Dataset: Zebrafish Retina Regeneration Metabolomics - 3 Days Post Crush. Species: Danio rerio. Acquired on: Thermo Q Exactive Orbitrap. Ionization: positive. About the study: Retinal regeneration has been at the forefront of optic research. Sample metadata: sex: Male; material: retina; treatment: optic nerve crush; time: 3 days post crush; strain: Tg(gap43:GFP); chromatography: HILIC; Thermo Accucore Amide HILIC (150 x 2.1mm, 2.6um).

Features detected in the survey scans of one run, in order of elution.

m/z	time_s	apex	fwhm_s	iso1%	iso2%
103.076	369	2.6e5	16	-	-
253.180	369	2.3e5	45	-	-
193.143	369	2.0e5	20	-	-
286.125	370	5.6e5	6	-	-
137.051	370	4.2e5	8	-	-
155.056	370	3.9e5	8	-	-
247.165	371	9.4e5	6	-	-
656.354	371	5.4e5	4	-	-
72.056	372	2.9e6	6	-	-
87.079	372	2.2e6	6	-	-
115.050	372	1.8e6	6	-	-
87.056	372	9.6e5	6	-	-
301.102	372	3.4e5	6	-	-
87.722	372	3.3e5	6	-	-
87.725	372	2.6e5	5	-	-
87.721	372	2.0e5	10	-	-
248.187	372	1.9e5	19	-	-
217.129	373	1.5e6	6	-	-
809.406	373	1.2e6	6	41	-
88.087	373	7.2e5	4	-	-
87.726	373	3.2e5	5	-	-
90.053	373	2.8e5	7	-	-
87.724	373	2.6e5	9	-	-
547.267	374	1.7e6	6	-	-
367.218	374	1.7e6	4	-	-
678.336	374	1.7e6	6	22	-
189.123	374	8.0e5	9	-	-
158.117	374	6.4e5	9	-	-
342.131	374	4.8e5	10	-	-
172.133	375	7.7e5	6	-	-
258.131	375	7.5e5	4	-	-
156.102	375	6.3e5	4	-	-
184.133	375	4.0e5	4	-	-
140.095	375	3.8e5	5	-	-
187.108	376	1.9e6	5	-	-
329.156	376	1.6e6	4	-	-
373.120	376	1.4e6	3	-	-
189.134	376	8.5e5	8	-	-
367.143	376	3.0e5	7	-	-
351.138	378	1.0e6	5	-	-
